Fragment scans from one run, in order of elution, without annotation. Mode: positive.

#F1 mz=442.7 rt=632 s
Ion m/z	Rel. Int.
442.8	999
270.5	633
393.6	605
375.6	368
407.6	356
425.6	286
199.3	262
347.5	261
361.5	243
343.5	230
315.5	229
393.5	203
333.5	188
287.4	156
425.7	149
301.4	143
407.6	143
273.4	141

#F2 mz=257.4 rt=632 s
Ion m/z	Rel. Int.
207.3	999
161.3	445
243.4	190
225.4	182
179.3	177
189.3	132
119.2	105
123.2	85
133.2	74
95.2	69
239.4	60
81.2	59
171.3	59
147.3	58
105.2	57
145.2	40

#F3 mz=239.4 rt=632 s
Ion m/z	Rel. Int.
239.4	999
161.3	931
207.3	913
211.4	668
81.2	403
57.1	353
105.2	315
189.3	302
119.2	301
121.2	300
95.2	298
93.2	280
175.3	267
123.2	248
133.2	229
135.3	228

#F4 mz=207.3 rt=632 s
Ion m/z	Rel. Int.
161.3	999
207.3	551
119.2	436
105.2	258
81.2	247
189.3	235
123.2	222
133.2	212
91.1	194
93.2	152
95.2	141
79.1	122
147.3	99
67.1	99
145.2	96
171.3	88

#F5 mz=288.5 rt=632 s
Ion m/z	Rel. Int.
239.4	999
211.4	421
288.6	128
175.3	96
57.1	69
121.2	63
135.3	62
240.4	53
178.3	52
81.2	44
95.2	38
160.3	36
119.2	36
210.4	34
93.2	31
133.2	26

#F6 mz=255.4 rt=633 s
Ion m/z	Rel. Int.
237.4	999
191.4	700
177.3	559
109.2	551
219.4	426
121.2	423
95.2	368
107.2	364
159.3	334
179.3	329
135.3	316
161.3	284
69.1	267
177.3	265
137.2	263
111.2	255

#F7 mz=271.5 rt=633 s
Ion m/z	Rel. Int.
239.4	999
211.4	746
175.3	231
121.2	186
221.4	180
57.1	177
135.3	166
81.2	166
95.2	154
69.1	152
83.2	122
109.2	116
119.2	114
93.2	114
133.2	110
107.2	107
158.2	30

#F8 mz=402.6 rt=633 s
Ion m/z	Rel. Int.
303.5	999
335.5	740
167.2	298
367.6	204
353.5	181
261.4	167
353.5	163
205.3	161
304.5	160
402.6	135
336.5	133
107.2	130
321.5	130
275.4	117
153.2	114
321.5	112

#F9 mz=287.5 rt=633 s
Ion m/z	Rel. Int.
177.3	999
159.3	675
209.4	659
287.5	455
223.4	287
81.2	271
135.3	269
239.4	260
111.2	243
95.2	219
139.2	210
67.1	209
93.2	161
205.3	145
149.3	141
211.4	128

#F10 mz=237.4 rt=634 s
Ion m/z	Rel. Int.
237.4	999
137.2	724
177.3	507
179.3	480
121.2	475
219.4	458
109.2	455
177.3	387
95.2	381
161.3	369
151.3	350
107.2	303
159.3	301
205.3	268
81.2	247
69.1	237
196.2	43
173.1	43

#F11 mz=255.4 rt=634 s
Ion m/z	Rel. Int.
237.4	999
177.3	739
191.4	582
109.2	539
121.2	418
95.2	414
159.3	412
111.2	389
219.4	358
139.2	356
107.2	343
179.3	329
135.3	310
223.4	296
69.1	295
161.3	268

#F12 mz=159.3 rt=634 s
Ion m/z	Rel. Int.
119.2	999
105.2	725
133.2	519
91.1	389
81.2	215
79.1	208
67.1	135
55.1	115
93.2	111
120.2	81
103.2	80
95.2	77
70.4	77
53.1	76
110.7	76
138.0	71
69.1	70
63.0	63

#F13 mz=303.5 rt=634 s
Ion m/z	Rel. Int.
209.4	999
177.3	951
159.3	526
255.4	519
190.4	393
223.4	316
303.6	209
95.2	204
135.3	195
139.2	176
81.2	172
237.4	170
111.2	169
205.3	144
111.2	133
303.5	132

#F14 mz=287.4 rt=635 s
Ion m/z	Rel. Int.
177.3	999
287.5	690
209.4	675
159.3	664
135.3	295
223.4	275
81.2	257
111.2	232
139.2	232
95.2	228
67.1	214
149.3	184
205.3	175
93.2	160
133.2	137
287.4	129

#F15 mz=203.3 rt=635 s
Ion m/z	Rel. Int.
97.2	999
125.2	903
55.1	808
203.3	419
83.2	399
107.2	376
203.3	215
203.3	189
135.2	169
81.2	163
185.3	139
153.2	128
79.1	122
67.1	104
69.1	94
157.3	89
55.1	80
69.1	79
121.2	38
146.9	35
54.0	30
165.1	28
146.8	26
146.9	26
92.0	25
76.1	24

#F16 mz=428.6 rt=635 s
Ion m/z	Rel. Int.
428.6	999
372.5	233
316.4	68
373.5	44
289.4	40
273.3	39
288.4	38
385.5	11
428.7	7

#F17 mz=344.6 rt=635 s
Ion m/z	Rel. Int.
277.5	999
344.7	323
235.4	258
249.4	235
309.5	230
295.5	221
101.2	194
95.2	174
278.5	159
109.2	155
285.4	154
327.5	142
327.5	118
267.4	115
133.2	113
313.5	111
344.6	110

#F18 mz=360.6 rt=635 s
Ion m/z	Rel. Int.
279.4	999
293.5	665
261.4	493
251.4	321
275.4	228
265.4	218
233.4	214
280.4	200
215.4	179
163.2	141
311.5	126
294.5	125
325.5	119
243.4	104
307.5	96
262.4	82
360.7	57
360.7	43
129.1	41

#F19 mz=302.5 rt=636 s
Ion m/z	Rel. Int.
302.6	999
189.4	984
111.2	366
256.5	323
88.2	309
109.2	256
95.2	253
207.4	183
74.1	165
253.4	128
235.4	126
81.2	99
125.2	98
107.2	93
285.5	91
302.6	80

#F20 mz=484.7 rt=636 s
Ion m/z	Rel. Int.
435.6	999
449.7	811
417.6	607
357.5	602
435.6	552
449.7	508
467.7	503
403.6	489
407.6	439
283.5	395
417.6	389
431.7	377
315.5	367
450.7	366
389.6	359
393.6	354
436.6	351
109.2	347
155.2	296
221.3	295
371.6	295
468.7	255
435.7	239

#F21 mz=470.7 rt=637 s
Ion m/z	Rel. Int.
421.6	999
435.7	539
435.6	502
403.6	442
403.6	419
421.6	396
453.7	376
173.5	354
389.5	351
343.5	321
393.6	315
453.7	309
371.6	252
165.3	246
375.6	241
371.5	237
343.5	235
470.9	226
329.5	215
361.5	214

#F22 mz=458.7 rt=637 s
Ion m/z	Rel. Int.
458.8	999
215.3	388
270.5	354
409.6	239
331.5	137
391.6	130
427.6	128
349.5	118
409.6	118
121.2	112
391.6	111
299.4	111
377.5	106
317.5	105
107.2	101
458.7	101
359.5	101
423.6	100
441.7	73
423.7	70

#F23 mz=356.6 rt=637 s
Ion m/z	Rel. Int.
90.1	999
242.4	494
95.2	348
189.3	326
249.4	313
282.5	248
338.6	210
125.2	206
97.2	137
123.2	132
109.2	128
107.2	119
267.5	115
307.5	114
193.4	113
81.2	107
356.7	60

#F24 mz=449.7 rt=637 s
Ion m/z	Rel. Int.
417.6	999
449.7	509
399.6	245
433.7	242
418.6	242
415.6	211
449.7	183
173.3	170
433.6	164
285.4	160
331.5	159
401.6	157
431.7	149
173.5	145
401.6	132
355.5	125
415.6	119
373.5	107
371.6	106
431.6	105
431.7	81

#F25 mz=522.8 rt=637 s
Ion m/z	Rel. Int.
522.9	999
487.7	537
473.7	523
505.7	427
455.7	341
487.8	307
505.8	285
473.7	263
473.6	250
506.7	209
522.8	209
427.6	199
474.7	198
95.2	188
505.7	178
491.7	168
413.6	167
459.7	163
455.7	160
395.6	160
199.3	156
445.7	155
123.2	155
109.2	150
371.6	149
367.5	145
469.7	143
459.7	143

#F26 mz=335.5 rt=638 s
Ion m/z	Rel. Int.
335.5	999
303.5	672
139.2	501
317.5	416
275.4	407
257.4	381
111.2	311
335.6	304
243.3	297
285.4	294
215.3	292
243.4	284
215.4	271
93.2	262
107.2	256
187.3	255

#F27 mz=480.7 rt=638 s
Ion m/z	Rel. Int.
433.6	999
447.7	768
433.7	762
465.7	646
415.6	643
215.3	517
405.6	483
465.7	476
401.6	435
415.6	433
447.6	415
387.6	369
429.7	347
373.5	333
369.6	323
373.6	321
387.6	320
355.5	307
355.5	306
401.6	286
391.6	285
419.7	207
448.7	194
466.7	173

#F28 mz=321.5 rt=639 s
Ion m/z	Rel. Int.
289.5	999
321.5	671
321.5	493
247.4	411
303.5	358
261.4	355
289.4	294
243.4	271
187.3	263
229.3	257
95.2	242
201.3	237
187.3	226
243.4	218
261.4	216
201.3	215

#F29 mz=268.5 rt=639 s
Ion m/z	Rel. Int.
268.5	999
251.4	155
95.2	129
181.3	125
111.2	122
195.4	110
57.1	85
81.2	81
219.4	69
223.4	67
109.2	67
107.2	66
83.1	60
69.1	59
121.2	54
93.2	49
85.1	24

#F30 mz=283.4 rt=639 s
Ion m/z	Rel. Int.
283.4	999
265.4	985
251.4	196
269.4	159
149.2	136
181.3	110
195.4	108
111.2	102
95.2	86
223.4	80
121.2	76
242.5	72
121.2	72
81.2	64
107.2	57
93.2	54

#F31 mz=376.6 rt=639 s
Ion m/z	Rel. Int.
376.6	999
302.5	125
293.5	77
243.4	75
292.5	62
345.5	43
359.5	43
209.3	42
299.5	31
285.4	27
275.4	27
327.5	26
303.5	25
125.2	24
317.5	23
129.2	22
376.7	20

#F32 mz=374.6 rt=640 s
Ion m/z	Rel. Int.
289.5	999
321.5	510
307.5	323
279.5	311
247.4	231
313.5	202
265.4	194
315.5	191
290.5	190
357.5	161
343.5	151
297.4	146
181.3	129
339.6	123
95.2	121
322.5	117

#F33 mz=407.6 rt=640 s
Ion m/z	Rel. Int.
376.6	999
407.6	798
391.6	601
375.6	561
407.7	495
373.6	466
391.6	448
329.5	397
315.5	393
359.5	389
357.5	387
347.5	370
163.2	369
121.2	363
297.4	356
269.4	321
313.5	304
331.5	299

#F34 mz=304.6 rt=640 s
Ion m/z	Rel. Int.
304.6	999
91.1	440
136.2	329
212.4	135
255.4	88
304.6	70
177.3	69
113.2	54
109.2	52
223.4	50
287.4	50
159.3	49
245.4	49
72.2	48
245.4	43
209.4	42

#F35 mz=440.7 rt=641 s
Ion m/z	Rel. Int.
145.2	999
73.1	725
391.6	423
423.6	266
331.5	201
405.6	198
363.5	197
373.5	184
345.5	156
391.6	153
405.6	152
285.4	143
313.5	143
359.5	136
440.7	133
373.6	132
303.5	123
423.7	112

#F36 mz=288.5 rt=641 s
Ion m/z	Rel. Int.
239.4	999
211.4	317
221.4	123
288.6	101
57.1	84
121.2	56
175.3	56
240.4	53
139.2	49
95.2	30
193.3	29
119.2	25
81.2	25
95.1	24
203.3	23
109.2	20

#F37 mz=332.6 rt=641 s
Ion m/z	Rel. Int.
251.4	999
219.4	938
201.4	886
95.2	425
81.2	394
265.4	392
237.4	372
109.2	322
297.5	273
121.2	264
139.2	258
135.3	249
191.3	205
247.4	205
153.2	186
67.1	175

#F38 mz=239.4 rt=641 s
Ion m/z	Rel. Int.
239.4	999
207.3	574
57.1	523
211.4	491
179.3	461
161.3	289
221.4	257
119.2	234
121.2	227
81.2	222
189.3	208
95.2	199
105.2	180
175.3	176
139.2	169
93.2	167
55.1	31

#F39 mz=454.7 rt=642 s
Ion m/z	Rel. Int.
405.6	999
437.7	584
419.6	505
387.6	480
359.5	451
184.3	408
377.6	406
345.5	356
239.4	338
327.5	319
373.5	304
419.7	284
104.2	268
89.1	237
285.4	234
406.6	232
163.2	230
387.6	228
454.7	204
437.7	175
438.7	147

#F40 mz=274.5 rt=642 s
Ion m/z	Rel. Int.
207.3	999
239.4	569
179.3	425
161.3	293
189.3	194
274.5	171
257.4	140
225.4	80
119.2	72
243.4	70
211.4	67
147.3	65
95.2	59
105.2	46
81.2	43
151.2	36

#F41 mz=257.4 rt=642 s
Ion m/z	Rel. Int.
207.3	999
179.3	644
161.3	434
239.4	331
189.3	258
119.2	133
147.3	129
95.2	126
81.2	93
105.2	91
133.2	81
123.2	75
216.3	71
225.4	69
171.3	68
104.1	66
243.4	63

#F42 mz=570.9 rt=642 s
Ion m/z	Rel. Int.
173.5	999
521.8	632
570.8	586
553.8	553
535.7	499
521.7	476
522.8	449
89.1	432
109.2	426
570.8	421
173.3	414
133.2	411
535.8	400
93.2	389
107.2	384
461.7	383
503.7	378
263.4	365
195.3	345
109.2	335
133.2	333
504.7	330
165.3	327
83.1	325
181.3	325
191.3	325
121.2	319
260.3	277

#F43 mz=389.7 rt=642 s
Ion m/z	Rel. Int.
327.6	999
69.1	440
95.2	373
389.6	335
245.5	321
81.2	301
109.2	291
137.2	260
83.2	259
97.2	258
328.6	213
389.6	211
119.2	203
133.2	190
304.5	181
263.5	177
389.7	139

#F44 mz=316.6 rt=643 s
Ion m/z	Rel. Int.
316.6	999
106.2	205
88.2	102
70.1	34
71.2	29
85.2	20
316.7	7

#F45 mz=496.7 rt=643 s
Ion m/z	Rel. Int.
496.7	999
288.4	930
273.3	803
405.5	401
289.4	179
447.6	159
406.5	133
274.3	111
461.7	109
461.7	103
479.7	91
429.6	87
401.6	68
387.6	62
369.5	59
415.6	59
363.4	58
447.7	47
429.7	46
443.7	45
91.1	44
405.6	43
401.6	43
496.7	43
479.7	41
479.7	41
419.6	40
447.6	39

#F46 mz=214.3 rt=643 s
Ion m/z	Rel. Int.
102.1	999
214.3	447
57.1	344
71.2	194
214.5	43
173.5	32

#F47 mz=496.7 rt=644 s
Ion m/z	Rel. Int.
496.7	999
288.4	888
273.3	746
405.5	405
289.4	188
406.5	146
274.3	114
447.6	112
479.7	109
461.7	86
461.7	83
429.6	81
91.1	74
479.7	74
447.7	66
173.5	58
387.6	55
369.5	55
401.6	49
415.6	49
429.7	46
447.6	46
363.4	45
480.7	44
433.7	44
454.6	42
448.6	41
362.4	41

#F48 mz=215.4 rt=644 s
Ion m/z	Rel. Int.
102.1	999
215.3	822
95.2	653
81.2	650
201.3	496
215.4	482
103.1	434
137.3	426
57.1	306
83.2	293
215.3	282
137.2	277
119.2	276
71.2	215
147.3	211
55.1	203
67.1	190
107.2	189
103.1	116
146.9	82
152.1	79
104.1	53

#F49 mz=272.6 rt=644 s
Ion m/z	Rel. Int.
272.6	999
62.1	165
57.1	137
71.2	78
240.4	46
85.2	37
222.4	36
237.4	28
272.6	22
240.4	16
272.5	16
213.3	14
95.2	12
145.2	12
109.2	11
121.2	11

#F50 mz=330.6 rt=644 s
Ion m/z	Rel. Int.
263.4	999
281.5	897
235.4	383
245.4	214
264.4	129
111.2	128
282.5	124
227.4	122
125.2	117
107.2	105
217.4	102
109.2	97
253.4	92
199.3	92
185.3	91
330.6	90

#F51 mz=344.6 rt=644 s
Ion m/z	Rel. Int.
277.5	999
95.1	349
249.4	298
295.5	289
109.2	173
309.5	165
278.5	155
235.4	148
109.2	143
327.5	127
231.4	125
95.2	113
344.7	112
259.4	105
213.4	100
285.4	98
133.2	86

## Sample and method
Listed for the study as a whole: Synechococcus, environmental samples
Instrument: Orbitrap ID-X
Method: Orbitrap ID-X, positive mode, MS2
Extract: PPL solid-phase extraction
Data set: DOM Interlab-LCMS 2021 - lab13
